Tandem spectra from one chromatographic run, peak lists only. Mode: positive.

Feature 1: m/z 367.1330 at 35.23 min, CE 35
193.075 3
205.120 4
237.044 100
265.011 4
325.209 3
331.365 3
335.227 7
348.307 8
349.210 47
358.840 2

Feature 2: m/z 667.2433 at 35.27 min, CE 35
248.269 26
342.839 80
387.269 29
489.330 21
504.240 45
512.151 27
537.295 23
648.539 71
649.301 100
657.970 41

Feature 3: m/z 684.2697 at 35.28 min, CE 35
340.975 24
342.294 56
343.098 43
502.894 10
504.117 19
505.021 11
521.251 21
589.161 15
665.895 28
666.923 100

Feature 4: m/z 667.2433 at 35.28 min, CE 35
512.461 25
518.207 22
593.613 24
594.424 26
614.925 100
631.442 57
632.129 31
650.343 94
651.179 46
659.580 38

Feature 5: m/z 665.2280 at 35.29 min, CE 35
445.224 29
598.218 45
608.481 38
621.336 45
629.220 77
632.651 45
641.311 36
646.324 100
647.602 58
648.854 37

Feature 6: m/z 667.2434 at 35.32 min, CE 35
205.167 15
381.044 13
491.025 34
505.339 41
525.243 14
584.669 23
600.940 23
635.432 41
648.400 36
649.183 100

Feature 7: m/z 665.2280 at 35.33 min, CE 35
295.254 50
492.305 79
512.261 37
560.351 41
603.554 39
615.682 32
620.549 52
621.357 59
647.034 100
648.182 33

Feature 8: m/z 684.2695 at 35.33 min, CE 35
341.103 33
342.117 17
343.030 40
368.173 16
503.681 23
521.353 100
522.491 26
665.269 26
666.118 74
666.898 56

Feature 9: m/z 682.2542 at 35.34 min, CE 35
202.984 9
323.079 10
324.973 35
341.127 41
486.101 13
502.265 41
502.907 54
646.319 9
663.718 28
664.769 100

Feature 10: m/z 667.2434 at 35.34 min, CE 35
308.270 35
344.416 47
456.802 34
513.989 100
632.498 56
636.241 53
639.096 59
649.353 47
650.467 81
656.441 66

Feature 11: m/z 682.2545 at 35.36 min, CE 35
323.294 8
340.849 100
486.839 20
502.477 26
503.200 11
505.162 9
637.469 13
638.792 8
664.490 73
665.254 12

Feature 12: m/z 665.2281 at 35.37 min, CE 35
378.179 63
450.274 43
486.805 40
516.513 92
537.503 76
565.304 85
621.717 55
636.416 42
649.316 91
657.717 100

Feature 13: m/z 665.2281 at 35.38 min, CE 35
489.819 42
504.145 39
507.443 27
514.538 26
546.269 56
578.638 31
608.156 48
622.771 36
627.603 36
648.369 100

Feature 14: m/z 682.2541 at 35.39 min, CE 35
325.263 18
340.301 27
340.924 100
486.768 14
502.452 87
503.158 11
519.313 14
640.253 12
663.402 19
664.643 77

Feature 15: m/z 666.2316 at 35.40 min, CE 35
237.030 23
415.456 29
489.454 20
512.399 36
537.109 81
579.429 28
621.399 24
622.457 42
648.749 100
657.109 36

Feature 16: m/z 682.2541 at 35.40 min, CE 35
324.990 31
341.017 54
342.021 19
502.167 30
503.651 29
521.454 62
664.098 35
665.093 100
666.186 25
668.886 29

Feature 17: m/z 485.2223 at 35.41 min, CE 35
146.965 88
308.897 65
321.287 59
323.215 34
339.067 63
399.825 79
408.806 77
466.490 100
467.476 70
475.790 41

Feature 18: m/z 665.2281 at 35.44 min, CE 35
289.051 20
416.363 20
494.318 30
503.551 25
537.287 100
559.692 21
630.289 21
644.692 18
647.683 24
648.388 31

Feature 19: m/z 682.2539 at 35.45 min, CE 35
341.165 15
342.091 37
487.111 20
502.905 28
507.191 12
521.362 100
605.581 30
647.335 13
664.392 38
665.540 42

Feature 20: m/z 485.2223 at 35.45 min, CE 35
265.198 19
321.071 27
338.912 37
394.968 22
400.055 100
400.932 20
409.147 77
466.422 27
467.432 51
475.848 29

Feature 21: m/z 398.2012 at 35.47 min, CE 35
200.927 19
219.075 21
231.221 8
258.319 10
258.976 32
295.080 100
313.103 8
379.272 8
380.308 21
381.056 7

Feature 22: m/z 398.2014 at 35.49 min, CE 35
115.050 8
200.925 14
219.085 35
231.098 7
257.833 7
258.768 34
294.963 100
312.973 9
380.176 14
381.011 9

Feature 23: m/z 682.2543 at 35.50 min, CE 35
310.015 17
340.949 39
502.028 18
503.038 58
521.305 100
609.456 28
629.214 18
656.137 17
664.439 83
665.332 97

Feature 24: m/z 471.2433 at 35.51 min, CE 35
176.959 21
305.138 15
309.113 16
339.024 40
379.088 56
410.298 18
427.228 100
453.329 60
454.396 19
462.561 17

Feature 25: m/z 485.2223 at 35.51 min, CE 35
146.943 30
309.008 20
320.936 44
338.817 33
395.249 25
400.065 100
408.925 44
418.124 29
466.496 55
467.466 36

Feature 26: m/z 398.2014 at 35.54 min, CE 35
183.009 7
201.152 10
219.115 26
258.848 26
294.229 13
294.920 100
312.829 7
362.281 7
363.108 8
380.294 10

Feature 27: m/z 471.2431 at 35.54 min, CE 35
176.853 15
309.165 19
339.072 24
379.213 47
427.213 100
435.204 20
452.413 23
453.294 73
454.343 14
462.074 19

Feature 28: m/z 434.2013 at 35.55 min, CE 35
237.172 26
255.137 62
271.955 11
315.062 10
366.012 21
374.937 59
398.394 51
399.181 100
416.313 60
417.102 12

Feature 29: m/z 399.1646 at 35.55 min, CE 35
131.061 23
161.010 5
163.005 80
201.051 14
219.023 15
237.134 100
258.813 6
294.964 12
295.928 6
381.323 7

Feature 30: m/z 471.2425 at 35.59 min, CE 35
176.994 31
291.001 19
294.908 18
338.930 21
379.084 78
427.344 75
435.067 24
452.388 100
453.311 84
462.206 23

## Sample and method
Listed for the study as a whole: Petroselinum crispum, blank sample
MS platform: LTQ-FT (Thermo Fisher Scientific)
Sample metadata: tissue: root; treatment: cultivation shelf grown, 34S labeled; organism: Petroselinum crispum; cultivar: Paramount
Data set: LC-MS analysis of parsley
